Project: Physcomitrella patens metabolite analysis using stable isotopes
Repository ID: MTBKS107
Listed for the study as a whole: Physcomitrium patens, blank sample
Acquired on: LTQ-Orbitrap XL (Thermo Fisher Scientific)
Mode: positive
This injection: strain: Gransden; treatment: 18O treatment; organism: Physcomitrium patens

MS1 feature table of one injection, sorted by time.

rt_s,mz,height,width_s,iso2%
1607,197.117,7.5e5,10,-
1607,199.122,5.7e5,10,16
1607,231.153,5.2e5,9,26
1607,855.120,3.6e5,12,59
1607,642.288,2.7e5,61,-
1607,859.128,1.7e5,12,72
1607,358.186,1.5e5,19,-
1607,498.270,1.5e5,10,46
1607,863.137,1.2e5,10,65
1610,325.249,1.8e5,12,-
1612,640.283,3.9e5,61,-
1617,641.284,8.0e5,59,-
1617,571.087,3.8e5,11,55
1617,575.096,1.6e5,9,44
1619,607.265,2.1e5,9,75
1619,643.289,1.9e5,53,-
1619,605.260,1.4e5,11,-
1621,539.249,2.4e5,13,80
1621,186.149,1.7e5,14,-
1624,633.256,3.0e5,9,-
1626,521.238,3.5e5,11,50
1626,589.098,3.5e5,21,19
1626,265.180,2.6e5,9,-
1628,607.108,2.7e5,21,17
1632,201.112,2.0e5,12,-
1632,183.102,1.2e5,12,-
1634,573.103,2.2e5,10,54
1640,605.093,1.4e5,15,-
1642,274.165,1.3e5,15,-
1642,649.251,1.2e5,9,110
1644,589.230,1.9e5,11,90
1644,225.149,1.9e5,13,-
1644,227.153,1.4e5,13,-
1646,207.138,1.3e5,11,-
1651,530.260,3.1e5,12,37
1651,625.274,1.4e5,12,63
1651,623.270,1.2e5,17,-
1659,855.119,2.7e5,12,49
1659,521.238,1.4e5,10,-
1661,247.169,2.5e5,17,8
1661,281.138,1.8e5,10,-
1661,501.197,1.2e5,10,-
1663,573.103,3.4e5,12,65
1663,694.307,2.6e5,12,81
1663,577.111,1.3e5,12,53
1671,696.322,1.7e5,9,85
1673,557.240,1.6e5,25,87
1673,453.248,1.3e5,9,78
1678,281.138,3.1e5,11,-
1678,571.087,1.4e5,11,44
1678,531.291,1.3e5,11,-
1682,547.323,1.3e5,9,-
1684,280.227,1.2e5,9,-
1688,382.187,3.6e5,11,6
1688,589.267,3.4e5,11,87
1688,593.276,2.0e5,9,-
1691,573.104,1.2e5,12,59
1695,473.687,4.1e5,12,-
1695,474.689,2.4e5,12,-
1695,946.366,2.2e5,12,53
1702,517.265,1.2e5,16,13
1705,499.254,3.3e5,18,12
1705,552.302,2.5e5,16,13
1705,537.291,2.3e5,9,33
1711,500.234,7.1e5,11,12
1711,335.134,7.1e5,11,9
1711,447.184,5.6e5,15,11
1711,353.144,5.6e5,11,14
1711,299.113,4.5e5,11,10
1711,497.114,4.2e5,11,16
1711,293.087,4.0e5,11,10
1711,143.034,3.6e5,11,-
1711,664.259,3.2e5,11,-
1711,617.192,3.2e5,11,24
1711,485.234,2.9e5,11,-
1711,876.356,2.8e5,11,-
1711,311.097,2.3e5,11,-
1711,145.050,2.2e5,36,-
1711,219.050,1.8e5,11,-
1711,406.056,1.8e5,17,14
1711,495.255,1.7e5,11,-
1711,410.217,1.7e5,10,-
1711,281.102,1.6e5,11,-
1711,319.102,1.5e5,11,-
1711,229.034,1.4e5,11,-
1711,830.250,1.4e5,11,27
1711,105.018,1.4e5,11,-
1711,213.039,1.2e5,11,-
1713,201.039,7.9e5,11,7
1713,305.123,6.7e5,11,9
1713,463.158,6.3e5,13,10
1713,1273.592,6.2e5,11,50
1713,127.039,5.6e5,15,-
1713,407.191,3.1e5,11,10
1713,479.103,2.9e5,11,15
1713,275.076,2.8e5,11,-
1713,655.244,2.6e5,11,-
1713,195.102,2.4e5,13,-
1713,484.239,1.8e5,11,-
1713,1088.454,1.7e5,11,-
